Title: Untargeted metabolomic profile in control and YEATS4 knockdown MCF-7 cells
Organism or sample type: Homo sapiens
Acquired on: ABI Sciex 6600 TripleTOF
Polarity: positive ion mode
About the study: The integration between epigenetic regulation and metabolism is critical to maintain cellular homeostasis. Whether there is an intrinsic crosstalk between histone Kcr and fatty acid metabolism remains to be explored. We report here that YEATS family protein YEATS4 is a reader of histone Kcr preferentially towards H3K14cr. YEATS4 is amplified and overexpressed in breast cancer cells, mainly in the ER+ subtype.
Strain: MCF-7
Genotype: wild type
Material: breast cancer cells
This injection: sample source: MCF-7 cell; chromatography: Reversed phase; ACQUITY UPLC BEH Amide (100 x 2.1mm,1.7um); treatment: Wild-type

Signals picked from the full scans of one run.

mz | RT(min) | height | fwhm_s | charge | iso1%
327.019 | 7.72 | 1.6e3 | 9 | - | -
340.042 | 7.73 | 4.0e3 | 6 | - | -
542.093 | 7.73 | 1.9e3 | 22 | - | -
588.105 | 7.73 | 1.8e3 | 6 | - | -
282.052 | 7.74 | 1.2e4 | 13 | - | -
708.288 | 7.74 | 3.3e3 | 4 | 1 | 55
100.938 | 7.74 | 3.1e3 | 14 | - | -
207.065 | 7.74 | 2.8e3 | 6 | - | -
841.454 | 7.74 | 1.9e3 | 4 | 2 | 76
224.089 | 7.74 | 1.7e3 | 7 | - | -
245.066 | 7.74 | 1.6e3 | 12 | - | -
320.009 | 7.75 | 5.8e3 | 11 | - | -
837.290 | 7.75 | 3.4e3 | 2 | - | -
342.029 | 7.75 | 2.4e3 | 9 | - | -
466.004 | 7.75 | 2.1e3 | 7 | - | -
102.094 | 7.75 | 1.6e3 | 5 | - | -
509.102 | 7.75 | 1.6e3 | 10 | - | -
198.098 | 7.75 | 1.5e3 | 6 | - | -
654.212 | 7.76 | 1.4e4 | 3 | 1 | 33
645.159 | 7.76 | 5.0e3 | 4 | 1 | 33
1015.726 | 7.76 | 2.9e3 | 2 | - | -
603.118 | 7.76 | 2.2e3 | 3 | - | -
469.174 | 7.76 | 1.8e3 | 16 | - | -
323.094 | 7.76 | 1.6e3 | 6 | - | -
430.063 | 7.76 | 1.4e3 | 4 | - | -
612.151 | 7.77 | 5.7e3 | 8 | - | -
973.256 | 7.77 | 2.1e3 | 4 | - | -
728.258 | 7.77 | 1.7e3 | 4 | - | -
795.227 | 7.77 | 1.3e3 | 5 | - | -
640.076 | 7.78 | 2.3e3 | 2 | - | -
537.190 | 7.78 | 2.0e3 | 6 | - | -
251.001 | 7.78 | 1.6e3 | 5 | - | -
627.161 | 7.78 | 1.4e3 | 4 | - | -
973.531 | 7.78 | 1.3e3 | 4 | - | -
406.034 | 7.78 | 1.3e3 | 7 | - | -
1054.435 | 7.79 | 1.2e4 | 6 | - | -
878.361 | 7.79 | 8.3e3 | 6 | 3 | 145
1053.627 | 7.79 | 7.1e3 | 7 | 1 | 81
1058.620 | 7.79 | 3.8e3 | 4 | - | -
1058.423 | 7.79 | 2.9e3 | 3 | - | -
291.601 | 7.79 | 1.9e3 | 4 | - | -
152.075 | 7.79 | 1.5e3 | 6 | - | -
784.434 | 7.79 | 1.3e3 | 11 | - | -
608.113 | 7.79 | 1.3e3 | 8 | - | -
1053.825 | 7.80 | 1.1e4 | 7 | 1 | 42
712.124 | 7.80 | 1.9e3 | 7 | - | -
878.194 | 7.81 | 6.1e3 | 4 | 3 | 162
915.217 | 7.81 | 4.8e3 | 7 | 1 | 58
834.215 | 7.81 | 2.6e3 | 4 | - | -
766.096 | 7.81 | 2.3e3 | 4 | - | -
604.050 | 7.81 | 2.2e3 | 6 | - | -
927.186 | 7.81 | 1.9e3 | 7 | - | -
647.174 | 7.81 | 1.9e3 | 6 | - | -
556.159 | 7.81 | 1.6e3 | 3 | - | -
373.063 | 7.81 | 1.4e3 | 6 | - | -
298.582 | 7.82 | 1.1e4 | 3 | 2 | 24
308.595 | 7.82 | 1.1e4 | 5 | - | -
669.108 | 7.82 | 1.1e4 | 6 | - | -
355.087 | 7.82 | 9.9e3 | 3 | 1 | 15
326.069 | 7.82 | 8.9e3 | 4 | 2 | 27
667.105 | 7.82 | 7.5e3 | 2 | - | -
372.561 | 7.82 | 6.1e3 | 7 | - | -
671.105 | 7.82 | 5.5e3 | 5 | 1 | 32
818.239 | 7.82 | 4.7e3 | 7 | - | -
242.572 | 7.82 | 3.9e3 | 2 | - | -
565.161 | 7.82 | 3.7e3 | 8 | - | -
611.302 | 7.82 | 3.5e3 | 3 | - | -
622.058 | 7.82 | 2.7e3 | 4 | - | -
310.098 | 7.82 | 2.6e3 | 9 | - | -
1057.834 | 7.82 | 2.4e3 | 5 | - | -
1017.208 | 7.82 | 2.0e3 | 5 | - | -
1037.568 | 7.82 | 2.0e3 | 2 | - | -
595.170 | 7.82 | 1.9e3 | 7 | - | -
228.087 | 7.82 | 1.6e3 | 6 | - | -
651.137 | 7.83 | 8.8e3 | 7 | 1 | 51
1057.704 | 7.83 | 6.2e3 | 2 | - | -
170.097 | 7.83 | 4.3e3 | 6 | - | -
279.171 | 7.83 | 4.1e3 | 7 | - | -
306.088 | 7.83 | 3.2e3 | 8 | - | -
674.105 | 7.83 | 2.2e3 | 4 | - | -
1040.242 | 7.83 | 2.1e3 | 5 | - | -
400.168 | 7.83 | 2.1e3 | 8 | - | -
583.171 | 7.83 | 2.0e3 | 11 | - | -
1057.580 | 7.83 | 2.0e3 | 3 | - | -
539.150 | 7.83 | 1.8e3 | 3 | - | -
256.101 | 7.83 | 1.5e3 | 4 | - | -
746.116 | 7.84 | 4.0e3 | 5 | - | -
568.162 | 7.84 | 3.9e3 | 8 | - | -
440.115 | 7.84 | 1.4e3 | 6 | - | -
189.165 | 7.85 | 1.9e3 | 6 | - | -
749.114 | 7.86 | 5.2e3 | 7 | 1 | 19
893.833 | 7.86 | 2.5e3 | 3 | 3 | 176
245.070 | 7.86 | 2.5e3 | 4 | - | -
653.131 | 7.86 | 2.1e3 | 4 | - | -
819.238 | 7.86 | 2.0e3 | 6 | - | -
207.069 | 7.86 | 1.6e3 | 5 | - | -
1142.182 | 7.86 | 1.4e3 | 8 | - | -
399.157 | 7.87 | 8.3e3 | 9 | - | -
404.041 | 7.87 | 3.5e3 | 19 | - | -
389.135 | 7.87 | 3.3e3 | 10 | - | -
